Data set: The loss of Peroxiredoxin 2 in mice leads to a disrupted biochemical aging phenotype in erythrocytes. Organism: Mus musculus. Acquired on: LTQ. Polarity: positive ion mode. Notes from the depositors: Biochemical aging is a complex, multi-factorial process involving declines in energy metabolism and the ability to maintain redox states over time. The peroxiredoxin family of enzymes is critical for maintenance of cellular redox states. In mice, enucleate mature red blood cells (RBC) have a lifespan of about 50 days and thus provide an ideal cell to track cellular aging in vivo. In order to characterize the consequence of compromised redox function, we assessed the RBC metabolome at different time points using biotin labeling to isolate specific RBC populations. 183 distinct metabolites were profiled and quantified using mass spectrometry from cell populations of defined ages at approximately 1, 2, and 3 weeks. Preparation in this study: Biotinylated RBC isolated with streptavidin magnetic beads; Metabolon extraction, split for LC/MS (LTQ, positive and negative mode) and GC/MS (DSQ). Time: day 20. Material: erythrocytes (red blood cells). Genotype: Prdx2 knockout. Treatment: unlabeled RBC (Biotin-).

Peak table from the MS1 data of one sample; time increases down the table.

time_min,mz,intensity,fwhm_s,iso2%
3.33,160.2,2.0e4,22,-
3.33,288.1,1.0e4,20,-
3.33,258.1,1.0e4,22,-
3.33,118.2,1.7e4,22,-
3.34,578.3,1.5e4,2,-
3.34,504.3,8.4e3,2,-
3.35,270.1,9.6e3,7,-
3.36,713.1,1.3e4,4,-
3.36,247.1,1.2e4,6,-
3.36,394.4,5.4e4,2,-
3.36,208.1,4.6e4,3,-
3.36,411.4,4.5e4,5,-
3.36,129.1,3.9e4,22,-
3.36,811.0,9.3e3,10,-
3.38,194.1,3.4e4,33,-
3.38,209.0,2.6e4,19,-
3.39,206.1,2.9e4,22,-
3.39,426.0,1.7e4,5,-
3.39,387.5,8.4e3,3,-
3.39,411.8,2.8e4,5,-
3.39,278.1,2.7e4,3,-
3.39,148.3,2.4e4,22,-
3.39,222.1,1.6e4,21,-
3.39,238.2,1.0e4,17,-
3.39,345.8,8.9e3,4,-
3.40,211.0,3.5e4,3,-
3.40,283.1,1.7e4,10,-
3.40,265.1,1.1e4,6,-
3.41,284.2,1.3e4,11,-
3.41,399.3,8.7e3,4,-
3.41,340.7,8.5e3,5,-
3.42,411.1,3.9e4,4,-
3.42,192.1,3.8e4,3,-
3.42,445.1,3.8e4,2,6
3.42,329.9,2.8e4,22,-
3.42,250.1,1.1e4,15,-
3.42,400.2,8.3e3,3,-
3.42,608.2,4.6e4,2,13
3.42,286.2,1.0e4,11,-
3.42,259.1,8.8e3,15,-
3.43,175.0,4.1e4,35,-
3.43,146.1,4.0e4,2,-
3.44,233.3,2.5e4,5,-
3.44,622.3,9.0e3,2,-
3.45,411.5,3.6e4,3,-
3.45,191.1,1.9e4,21,-
3.45,408.2,1.3e4,6,-
3.46,159.1,2.6e4,22,-
3.47,158.1,2.2e4,21,-
3.47,273.1,1.1e4,17,-
3.47,319.5,8.5e3,4,-
3.47,176.1,4.4e4,5,-
3.47,128.2,1.8e4,6,-
3.47,305.2,1.0e4,2,-
3.50,453.6,1.9e4,2,-
3.50,410.1,1.8e4,10,-
3.50,470.0,1.4e4,2,-
3.50,475.4,8.6e3,3,-
3.50,464.0,3.8e4,2,-
3.50,652.3,3.3e4,3,12
3.50,177.0,3.1e4,21,-
3.50,335.1,2.7e4,2,-
3.50,441.1,1.3e4,2,-
3.51,409.1,1.5e4,6,-
3.51,370.2,1.2e4,2,-
3.51,342.2,1.2e4,3,-
3.51,249.1,9.5e3,6,-
3.52,167.0,4.8e4,36,-
3.52,141.2,2.4e4,13,-
3.52,178.1,3.1e4,22,-
3.52,390.4,1.3e4,5,-
3.52,389.2,1.1e4,2,-
3.52,252.1,9.0e3,4,-
3.53,411.7,3.9e4,3,-
3.53,313.0,2.3e4,12,-
3.53,332.0,1.6e4,7,-
3.53,294.1,1.1e4,2,-
3.53,310.1,1.0e4,3,-
3.54,297.0,2.3e4,2,-
3.54,290.1,1.5e4,2,-
3.54,293.1,1.2e4,3,-
3.54,402.2,1.1e4,1,-
3.54,607.8,1.1e4,4,-
3.54,338.0,9.2e3,4,-
3.54,349.1,9.1e3,4,-
3.54,306.0,9.0e3,2,-
3.54,526.1,8.9e3,2,-
3.55,596.9,6.6e4,3,-
3.55,424.2,5.1e4,3,-
3.55,426.2,4.5e4,3,-
3.55,428.2,3.1e4,2,-
3.55,611.1,2.8e4,1,-
3.55,604.1,2.5e4,3,-
3.55,451.3,2.2e4,2,-
3.55,145.1,2.2e4,44,-
3.55,412.8,2.1e4,3,-
3.55,582.2,1.9e4,2,-
3.55,604.7,1.6e4,2,-
3.55,337.2,1.5e4,2,-
3.55,344.0,1.2e4,10,-
3.55,613.4,1.2e4,3,-
3.55,427.2,5.2e4,4,-
3.55,418.3,5.1e4,3,-
3.55,241.0,4.6e4,3,-
3.55,219.1,4.5e4,4,-
3.55,416.1,3.6e4,3,-
3.55,593.9,3.2e4,2,-
3.55,598.9,3.0e4,2,-
3.55,464.9,1.6e4,2,-
3.55,429.1,1.5e4,2,-
3.55,474.1,1.5e4,3,-
3.55,420.2,1.3e4,2,-
3.55,463.0,9.4e3,4,-
3.55,358.2,8.6e3,3,-
3.55,485.6,8.6e3,3,-
3.55,561.1,8.4e3,2,-
3.56,415.2,4.0e4,2,-
3.56,610.7,3.6e4,2,-
3.56,414.5,3.2e4,3,-
3.56,448.9,3.1e4,2,-
3.56,449.6,2.9e4,2,-
3.56,602.8,2.5e4,2,-
3.56,583.1,1.5e4,2,-
3.56,461.0,1.4e4,3,-
3.56,456.2,1.1e4,4,-
3.56,601.0,1.0e4,2,-
3.56,459.7,8.9e3,3,-
3.56,134.3,6.3e4,3,-
3.56,425.2,5.2e4,3,-
3.56,382.2,4.7e4,2,-
3.56,597.9,3.8e4,3,-
3.56,376.2,3.7e4,3,-
3.56,359.5,3.6e4,2,-
3.56,578.2,3.2e4,2,-
3.56,375.4,3.1e4,3,-
3.56,611.9,2.9e4,2,-
3.56,414.0,2.0e4,2,-
3.56,413.1,2.0e4,3,-
3.56,431.8,1.8e4,2,-
3.56,605.2,1.6e4,4,-
3.56,399.3,1.4e4,2,-
3.56,608.2,1.2e4,3,-
3.56,457.2,1.1e4,2,-
3.56,651.1,1.1e4,2,-
3.57,464.0,6.6e4,3,-
3.57,430.8,2.5e4,2,-
3.57,450.6,1.9e4,2,-
3.57,592.7,1.9e4,3,-
3.57,140.2,1.7e4,2,-
3.57,609.5,1.7e4,3,-
3.57,422.2,1.7e4,2,-
3.57,285.2,1.3e4,7,-
3.57,336.9,1.3e4,2,-
3.57,466.0,1.2e4,4,-
3.57,374.4,1.1e4,5,-
3.57,405.1,1.1e4,2,-
3.57,326.3,1.1e4,7,-
3.58,357.2,4.8e4,2,-
3.58,289.0,2.9e4,3,-
3.58,696.3,2.5e4,2,-
3.58,310.8,2.3e4,4,-
3.58,311.8,2.2e4,3,-
3.58,329.3,1.9e4,2,-
3.58,306.9,1.8e4,3,-
3.58,365.0,1.6e4,4,-
3.58,430.3,1.4e4,4,-
3.58,281.1,1.3e4,5,-
3.58,291.1,1.1e4,10,-
3.58,340.2,1.1e4,7,-
3.58,282.2,1.0e4,9,-
3.58,467.0,1.0e4,3,-
3.58,519.9,1.0e4,2,-
3.58,339.1,9.7e3,2,-
3.58,392.1,9.7e3,12,-
3.58,320.5,8.8e3,3,-
3.58,298.0,2.2e4,8,-
3.58,811.0,1.1e4,3,-
3.59,164.1,5.3e4,64,-
3.59,271.1,2.0e4,4,-
3.59,265.1,1.5e4,2,-
3.59,288.1,1.4e4,13,-
3.59,303.8,1.1e4,2,-
3.59,441.1,8.4e3,4,-
3.61,138.2,1.6e4,37,-
3.61,305.1,1.6e4,4,-
3.61,262.2,1.1e4,3,-
3.61,266.1,9.5e3,9,-
3.61,327.2,2.3e4,3,-
3.61,296.0,1.5e4,9,-
3.61,328.2,9.5e3,5,-
3.63,343.1,1.2e4,5,-
3.63,306.1,1.0e4,6,-
3.63,344.0,9.4e3,3,-
3.63,411.6,4.6e4,9,-
3.64,189.2,3.5e4,4,-
3.64,273.1,2.3e4,6,-
3.64,259.2,1.6e4,2,-
3.64,263.1,1.1e4,5,-
3.64,338.2,9.7e3,3,-
3.65,379.2,4.6e4,2,-
